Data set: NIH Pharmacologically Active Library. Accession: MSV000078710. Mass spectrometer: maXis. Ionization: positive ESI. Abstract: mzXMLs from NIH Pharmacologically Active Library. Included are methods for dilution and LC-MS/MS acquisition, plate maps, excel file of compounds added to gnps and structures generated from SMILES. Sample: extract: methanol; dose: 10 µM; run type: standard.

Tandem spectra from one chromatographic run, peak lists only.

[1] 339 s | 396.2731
147.076 28
175.045 100
177.056 48
193.056 62
195.071 43
211.064 28
231.805 31
233.191 37
234.193 36
241.100 29
250.142 28
259.132 41
271.099 48
277.148 51
286.214 32
289.110 56
295.154 35
296.165 28
296.286 28
307.125 31
309.132 28
367.210 27

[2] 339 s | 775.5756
177.062 3
181.054 2
253.094 2
259.284 2
266.074 2
274.846 2
289.112 3
307.121 4
387.775 3
396.275 11
396.778 8
397.275 5
399.287 100
400.289 28
401.296 7
415.248 4
415.736 2
416.265 3
433.267 3
513.015 2
665.397 4
666.402 4

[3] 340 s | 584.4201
175.049 40
193.068 53
207.106 48
215.142 42
229.071 39
251.081 45
277.144 39
277.181 58
283.295 42
289.106 42
290.111 39
307.116 68
325.132 39
338.101 39
378.266 46
378.754 40
379.223 44
396.385 40
397.252 100
415.252 77
416.246 45
433.264 74

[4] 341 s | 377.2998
68.988 35
91.055 40
107.048 68
107.090 34
109.086 34
121.066 85
121.100 76
122.100 36
133.065 42
147.081 36
148.086 36
149.093 73
159.091 40
163.110 35
169.970 44
187.114 39
215.145 61
218.190 33
233.190 100
259.210 41
290.896 33
313.207 42

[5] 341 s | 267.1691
45.063 9
47.063 12
50.982 11
53.062 8
98.984 100
116.976 8
116.997 8
118.919 10
123.851 10
133.057 9
135.908 8
140.924 9
167.079 9
197.094 10
211.125 11
219.999 7
225.148 7
226.137 11
230.108 8
233.177 10
241.072 7

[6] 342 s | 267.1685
78.019 33
98.984 100
100.969 25
105.072 34
123.114 4
123.132 8
133.064 19
137.033 32
140.921 29
163.089 23
174.984 23
180.078 28
195.081 19
197.105 23
219.023 20
254.159 24

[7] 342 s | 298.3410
95.086 91
101.952 53
136.052 65
144.959 82
158.186 62
159.199 65
161.095 71
165.117 73
181.078 62
184.101 82
185.066 84
185.118 67
198.140 35
199.046 62
215.122 76
216.948 51
219.008 82
226.155 55
234.903 96
241.149 100
283.127 65
287.086 60

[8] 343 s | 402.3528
60.973 10
105.951 11
135.111 16
138.866 12
162.970 13
212.837 10
213.040 12
243.181 14
254.159 13
254.181 20
256.101 13
270.275 13
272.166 22
283.260 100
284.264 31
315.218 13
323.222 15
330.979 12
341.238 12
382.220 12
400.230 13
400.294 13

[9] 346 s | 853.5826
90.976 21
203.053 22
226.955 18
268.962 23
302.951 22
336.949 29
372.812 21
400.278 21
401.155 24
490.017 18
531.844 25
554.142 22
563.817 18
597.706 18
612.097 19
630.992 24
635.069 20
675.803 19
719.687 18
809.001 19
851.552 21
853.581 100

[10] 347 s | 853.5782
271.941 20
280.881 20
326.887 18
332.884 22
364.915 20
456.832 20
537.394 20
538.410 18
542.964 22
549.294 18
574.005 18
575.905 17
577.692 23
603.188 23
612.659 18
659.102 27
659.159 21
751.830 23
801.502 23
834.615 18
843.360 27
853.588 100

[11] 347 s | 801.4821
107.969 88
178.118 61
200.095 61
266.120 90
273.074 96
275.210 94
287.191 65
309.177 78
376.059 61
407.157 69
409.192 78
409.885 71
419.168 80
435.157 71
454.042 80
463.240 69
497.918 100
512.822 69
513.187 88
561.113 71
583.197 75
782.402 78

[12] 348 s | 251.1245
77.015 6
79.949 11
98.975 16
105.071 19
123.077 10
128.968 11
133.064 100
134.072 12
143.068 11
143.160 3
148.002 8
149.091 9
157.014 12
166.123 9
170.846 8
174.077 10
181.014 10
191.074 13
226.880 9
249.224 11

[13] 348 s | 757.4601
133.092 15
280.958 15
337.943 16
343.008 20
350.893 12
373.289 17
403.982 13
407.175 20
407.204 25
408.184 13
426.877 16
440.242 12
513.277 13
540.921 18
541.041 22
570.848 15
619.848 14
638.640 13
652.654 13
692.672 13
704.709 13
757.471 100

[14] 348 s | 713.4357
103.111 9
123.977 6
145.096 7
186.081 7
194.112 6
199.088 6
201.115 6
219.099 6
228.138 6
288.156 6
315.179 6
347.201 6
348.155 7
353.194 6
368.368 8
371.181 6
378.251 7
381.253 6
443.920 6
530.253 6
711.329 6
713.444 100

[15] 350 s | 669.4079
98.037 6
155.062 5
184.098 6
185.080 5
195.120 6
243.116 6
287.157 6
329.739 5
344.103 7
365.135 6
370.789 7
371.157 5
381.345 5
390.892 5
398.798 5
403.838 6
407.175 5
407.735 5
510.732 6
533.708 5
584.254 6
669.418 100

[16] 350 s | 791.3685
104.118 18
133.066 20
143.084 17
273.113 16
279.202 13
283.113 14
331.135 13
381.268 14
405.716 19
407.183 100
408.186 33
408.294 14
408.949 19
409.190 14
410.323 13
444.108 13
444.805 19
485.835 12
582.451 14
627.307 18
648.434 13
708.051 14

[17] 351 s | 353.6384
101.043 7
182.116 8
200.151 8
203.085 13
216.074 6
217.086 13
219.091 7
231.095 9
242.085 11
243.094 7
244.092 7
245.095 9
258.096 7
259.090 7
259.099 10
288.127 21
294.112 8
300.123 93
301.129 27
314.101 100
315.105 13
336.124 9

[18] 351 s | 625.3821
105.070 56
126.060 53
127.054 68
142.065 69
155.067 51
199.094 100
201.098 57
228.138 51
271.146 51
287.140 52
290.136 52
375.916 51
376.750 53
393.218 69
437.215 68
513.606 74
517.895 67
543.103 56
551.418 52
553.299 63
589.027 54
623.321 64

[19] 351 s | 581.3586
124.121 5
150.807 5
155.067 7
157.051 6
171.065 9
184.966 5
188.084 7
216.099 6
237.902 6
244.126 8
246.098 7
267.029 5
271.154 7
300.120 7
303.131 6
327.200 5
390.000 6
390.039 7
414.272 5
457.905 7
469.252 8
581.367 100

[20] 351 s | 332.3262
91.051 47
92.054 23
134.903 31
176.139 17
185.096 25
220.096 16
221.107 19
225.127 15
227.210 22
240.265 100
245.165 20
246.860 13
261.149 21
268.127 23
268.857 16
273.126 23
312.883 24

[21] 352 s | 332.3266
91.055 66
93.107 24
101.946 25
109.005 20
127.016 26
127.881 23
141.006 26
165.134 26
171.070 22
172.931 25
187.020 44
188.021 22
219.038 61
237.065 20
238.136 20
240.265 100
241.274 40
243.119 21
256.044 19
259.226 23
262.073 33
283.157 22

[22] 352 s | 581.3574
111.041 12
119.889 17
151.080 16
189.972 12
205.146 15
215.082 14
216.274 12
245.096 12
277.227 14
278.730 13
287.138 15
303.155 11
315.876 17
318.207 11
330.104 11
331.161 13
381.245 14
405.151 11
478.772 13
505.058 11
505.102 13
581.364 100

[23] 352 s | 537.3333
56.994 7
127.043 7
130.999 8
156.079 7
183.109 10
184.093 10
207.023 7
215.093 7
216.968 8
227.201 9
244.119 7
259.122 9
279.149 7
281.131 9
379.203 8
383.444 8
384.188 8
416.775 7
474.553 9
493.274 8
510.480 8
537.340 100

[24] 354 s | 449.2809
83.960 15
100.083 12
171.070 13
196.117 12
199.080 12
199.102 16
222.970 14
238.956 17
246.960 12
270.288 12
279.003 15
280.114 14
315.200 13
323.115 12
331.193 12
389.257 13
392.014 13
404.242 13
423.150 14
424.182 14
447.290 12
449.284 100

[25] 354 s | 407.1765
84.993 25
105.070 42
128.029 27
133.066 99
134.085 42
135.074 46
155.896 35
171.093 45
176.162 25
212.106 28
218.084 36
243.153 33
262.189 31
288.125 27
293.139 31
314.102 38
320.199 34
322.139 42
326.843 44
352.120 32
387.194 35
405.247 100

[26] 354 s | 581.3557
123.118 36
175.890 30
186.918 52
203.053 44
236.131 31
256.959 32
265.931 37
324.784 42
341.888 40
368.803 38
385.903 34
389.265 36
406.948 30
420.844 40
437.223 44
442.486 32
454.805 35
509.277 40
521.189 31
522.039 36
579.386 35
581.363 100

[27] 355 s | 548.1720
94.946 17
107.971 22
137.045 20
212.921 17
221.104 16
295.904 15
310.106 90
311.107 51
311.937 16
313.105 18
314.114 16
317.154 17
329.989 21
336.074 22
358.164 15
374.095 16
376.295 16
388.924 18
429.144 100
429.232 18
430.145 23
546.350 16

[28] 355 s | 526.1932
132.083 6
156.045 7
181.888 7
183.063 6
186.090 6
190.066 6
242.096 6
244.094 5
252.120 7
256.277 6
256.937 7
270.885 6
288.123 100
289.125 32
300.907 6
302.341 7
314.103 84
315.107 14
407.160 13
408.169 12
417.194 6
447.012 7

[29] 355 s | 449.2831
93.074 44
235.163 42
236.064 56
240.979 51
249.935 52
272.992 39
286.995 46
289.909 60
313.225 40
318.961 54
322.397 54
341.241 48
359.242 38
363.221 42
369.128 44
371.085 38
401.171 40
405.167 58
421.155 47
426.728 46
447.322 41
449.285 100

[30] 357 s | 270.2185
119.071 17
147.088 25
156.081 55
156.971 24
158.948 18
168.079 17
170.099 49
171.105 100
172.112 17
184.110 32
185.115 21
186.091 21
198.120 18
201.211 17
205.977 23
208.912 21
212.141 22
214.971 18
224.139 16
254.115 16
254.162 22
270.218 88

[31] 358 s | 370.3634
73.889 4
83.021 4
85.109 4
95.944 4
99.856 5
100.112 49
107.050 4
141.079 4
142.159 100
143.160 16
144.105 4
197.972 5
201.951 5
202.182 16
203.186 5
205.083 4
207.849 4
250.048 4
283.264 4
314.977 5
324.331 6
370.369 15

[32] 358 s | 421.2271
101.946 28
123.083 23
146.981 100
155.065 30
164.994 30
182.111 35
196.170 32
206.148 26
219.105 25
226.116 33
262.060 28
292.007 35
295.168 26
298.082 22
307.174 25
321.136 45
334.800 26
348.674 41
395.193 29
401.222 26
419.184 50
419.269 27

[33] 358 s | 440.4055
95.080 12
102.089 23
184.174 11
198.171 13
253.797 13
283.265 100
284.262 21
285.298 11
294.833 12
300.286 31
301.034 11
305.123 14
328.901 12
329.013 10
340.318 84
340.410 11
341.322 16
355.145 10
361.228 12
366.336 10
367.340 12
440.407 12

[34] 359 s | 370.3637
61.943 3
64.046 3
79.981 3
90.116 4
93.065 3
97.883 3
100.113 35
100.134 3
101.114 4
133.101 3
142.093 3
142.159 100
143.162 5
202.179 17
203.190 6
206.923 3
217.021 3
259.999 3
260.898 3
278.083 3
355.145 3
370.366 13

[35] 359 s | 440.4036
91.058 15
102.091 15
111.045 14
138.969 12
145.105 14
146.112 12
153.808 15
164.917 13
197.180 14
201.141 15
207.043 15
283.260 68
284.307 14
285.258 12
329.028 12
337.212 13
340.319 100
341.323 23
342.322 17
355.164 15
379.223 13
440.408 27

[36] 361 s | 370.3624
97.901 9
100.112 33
101.112 16
130.076 14
135.083 20
139.007 11
141.908 25
142.159 100
143.158 17
145.888 17
171.106 21
178.868 16
198.098 20
199.139 15
202.172 12
203.167 14
220.936 14
239.099 14
265.144 18
324.323 16
341.359 16
368.426 11

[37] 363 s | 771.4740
155.068 71
226.947 59
243.116 81
297.238 71
331.169 59
334.040 71
334.994 47
340.863 69
356.896 68
371.160 84
389.184 69
391.216 63
419.211 88
469.137 47
513.959 100
570.117 71
590.784 53
634.764 49
683.729 53
697.070 62
733.132 56
767.990 60

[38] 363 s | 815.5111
231.016 13
280.045 14
337.257 12
338.819 18
394.321 12
395.258 19
417.220 13
429.146 18
432.517 11
506.196 16
537.393 13
562.779 11
570.473 15
574.984 12
576.302 15
612.261 15
643.389 12
705.990 13
711.325 13
729.402 12
813.573 12
815.512 100

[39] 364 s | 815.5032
107.967 15
111.039 16
341.046 16
384.794 13
396.762 15
435.228 18
448.010 12
494.438 12
513.128 14
538.410 13
551.312 13
582.779 15
613.201 17
640.337 13
659.772 13
679.156 16
730.369 12
730.740 14
810.395 12
813.049 14
813.589 14
815.509 100

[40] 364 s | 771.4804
170.085 10
183.109 11
226.958 10
227.111 9
262.099 8
312.282 8
397.218 8
419.238 10
464.998 8
465.260 8
470.862 7
517.095 7
559.101 7
564.550 8
581.267 8
642.671 7
644.383 8
655.306 7
665.377 8
683.488 11
685.389 7
771.489 100

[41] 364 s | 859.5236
131.065 27
169.012 22
237.133 27
309.138 34
333.146 20
367.192 28
406.154 27
423.896 22
491.464 21
516.226 21
519.224 27
539.413 20
542.755 27
595.310 33
660.048 21
664.058 31
735.547 20
742.072 23
749.006 22
773.431 26
776.406 21
859.529 100

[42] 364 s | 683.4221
158.955 14
215.094 15
244.256 22
257.132 17
271.153 19
301.147 14
315.162 14
350.111 15
361.373 14
373.028 19
375.060 16
391.830 15
404.895 16
485.937 15
493.677 15
522.349 14
529.744 20
577.817 19
619.001 15
632.154 15
680.483 27
683.430 100

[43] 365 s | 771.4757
110.070 5
129.977 5
155.067 5
171.061 5
185.072 5
202.079 5
215.041 5
243.113 6
258.903 5
287.150 5
331.171 8
333.142 5
360.798 6
363.244 6
391.190 7
408.817 5
454.827 5
499.078 5
515.923 8
685.370 11
751.432 5
771.486 100

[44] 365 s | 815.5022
204.167 13
331.169 11
351.184 12
357.245 9
406.158 12
411.890 12
415.111 10
421.229 13
479.230 11
491.234 11
492.837 17
498.731 11
526.182 11
538.465 9
540.416 9
545.025 12
617.675 9
683.285 9
729.397 22
769.174 10
798.703 12
815.507 100

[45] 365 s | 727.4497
107.046 6
156.077 6
170.095 6
171.067 9
175.996 6
198.062 9
260.150 6
273.160 8
308.218 8
337.197 6
342.190 6
357.170 6
405.162 8
475.907 7
479.252 6
503.114 6
530.179 7
641.341 13
685.926 6
686.410 6
710.586 8
727.457 100

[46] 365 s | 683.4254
125.056 12
142.060 11
155.067 11
175.136 16
184.101 18
228.114 12
293.189 14
307.178 13
346.876 12
419.181 13
427.062 13
435.228 14
486.907 13
504.870 12
546.146 11
566.728 11
582.755 11
602.128 12
661.081 13
680.468 11
681.476 11
683.431 100

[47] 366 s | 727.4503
57.892 6
81.012 5
147.820 5
168.019 4
171.062 5
201.107 5
216.119 5
230.127 5
243.110 7
259.111 4
271.157 6
287.150 5
347.164 5
419.176 4
601.320 6
641.352 9
642.365 5
651.836 4
686.442 4
692.095 5
709.064 5
727.460 100

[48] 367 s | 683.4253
88.031 4
155.065 4
183.098 4
185.073 5
230.120 4
243.125 4
244.135 4
261.101 4
273.123 4
280.058 4
285.944 4
287.142 4
391.190 7
405.169 6
435.219 4
557.276 4
597.330 5
598.431 4
603.149 5
621.822 4
681.450 5
683.432 100

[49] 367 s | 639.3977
67.959 44
156.078 37
157.084 40
161.090 56
191.148 36
199.100 44
214.117 52
215.098 96
217.053 37
271.165 36
287.147 55
323.234 40
361.190 100
363.195 38
369.457 50
389.976 39
391.200 43
429.702 38
441.679 53
487.588 45
554.291 54
615.564 41

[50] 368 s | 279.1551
66.994 3
77.094 2
79.009 2
80.063 2
106.097 3
121.029 22
136.142 3
142.074 2
149.023 100
150.025 10
151.029 3

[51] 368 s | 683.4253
133.067 6
141.054 4
142.060 5
155.067 5
161.010 2
171.061 3
185.082 3
199.086 4
213.109 3
214.126 2
243.123 3
255.106 2
268.156 2
301.135 4
331.167 6
405.165 4
419.212 4
435.218 4
485.652 3
565.684 3
597.316 8
683.432 100

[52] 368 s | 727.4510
226.826 9
264.923 8
301.138 8
303.797 7
328.995 11
334.233 7
347.168 7
364.060 7
391.188 8
391.314 9
413.143 10
416.983 9
418.812 7
479.840 9
502.213 8
502.780 8
504.307 9
642.371 8
685.431 9
707.692 7
725.434 8
727.452 100

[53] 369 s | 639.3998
127.037 3
142.057 5
155.070 2
171.064 3
183.101 3
186.086 3
188.067 3
199.093 8
200.104 3
214.121 3
243.119 4
271.154 3
287.147 10
303.143 3
315.175 4
347.165 2
348.168 3
375.202 4
513.267 3
553.297 13
554.298 3
639.408 100

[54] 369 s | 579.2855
99.986 10
112.970 10
139.056 13
177.892 11
190.011 12
191.955 12
216.969 12
224.906 13
230.048 9
245.078 10
261.046 13
273.110 10
299.042 10
301.139 100
302.142 30
334.051 11
342.168 11
398.199 11
477.767 10
541.092 9
568.862 10
576.893 11

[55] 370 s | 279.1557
64.948 3
79.947 3
84.022 3
93.032 5
119.994 4
121.029 16
122.036 6
122.045 5
123.913 5
139.011 4
149.023 100
150.029 22
167.035 5
167.914 4
171.106 4
174.899 3
208.084 4
208.947 3
226.089 3
250.120 4
251.148 4
275.140 4

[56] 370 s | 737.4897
133.087 94
134.016 81
169.076 98
200.070 79
322.164 60
333.153 94
371.860 70
418.223 62
438.293 77
441.002 75
451.784 89
459.166 60
462.692 74
552.195 70
569.308 62
574.353 79
614.863 62
630.048 100
683.275 60
699.614 66
702.433 60
735.476 60

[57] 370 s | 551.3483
95.049 8
155.065 13
156.977 8
177.982 9
184.107 8
186.086 13
200.103 9
215.085 9
218.075 9
252.091 9
260.115 8
268.828 11
271.143 8
291.113 9
299.961 8
349.169 8
360.903 8
372.117 8
415.399 10
420.755 8
524.389 8
551.355 100

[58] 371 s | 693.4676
132.979 3
214.160 4
226.955 3
300.913 3
301.146 5
330.882 3
333.174 3
353.983 4
416.248 3
429.050 3
439.924 3
453.156 3
525.292 4
526.350 3
585.569 3
611.373 3
638.891 3
639.401 3
649.500 3
653.488 4
691.624 4
693.476 100

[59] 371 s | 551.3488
111.042 4
119.957 4
124.987 5
141.056 5
151.977 5
155.066 4
158.963 6
171.060 6
185.075 5
210.252 5
217.068 5
223.234 4
243.131 5
271.146 6
285.059 5
301.134 5
355.715 5
452.101 5
465.249 18
466.245 9
479.275 5
551.352 100

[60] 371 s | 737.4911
109.101 65
129.980 64
193.038 57
225.103 58
288.934 67
301.145 51
338.104 61
374.886 88
380.779 51
408.198 80
432.905 52
459.256 64
462.452 62
472.794 74
491.176 61
509.190 54
513.141 72
517.379 72
555.178 100
588.086 51
636.800 51
647.417 52

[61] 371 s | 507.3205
111.043 65
119.088 88
128.043 58
137.133 52
142.060 54
155.068 70
163.146 57
171.062 67
215.976 57
243.120 70
255.961 72
264.088 80
298.168 100
321.172 80
360.812 65
380.856 67
381.179 57
393.877 59
428.836 57
494.282 67
504.821 91
505.345 64

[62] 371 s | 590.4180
102.044 65
121.064 58
127.032 66
133.083 65
177.109 55
186.926 58
194.073 80
200.994 72
230.117 79
243.109 69
247.204 100
284.875 69
291.229 93
299.104 62
324.186 65
332.060 73
350.822 56
403.170 65
424.482 58
490.665 65
518.290 70
553.074 82

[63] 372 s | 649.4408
51.069 2
133.080 3
233.195 2
319.159 3
331.817 3
339.130 3
360.854 3
371.149 3
378.831 3
419.187 5
450.490 2
481.261 3
482.258 2
482.297 3
515.628 3
550.633 3
560.198 3
564.999 3
592.365 3
592.554 3
640.588 3
649.450 100
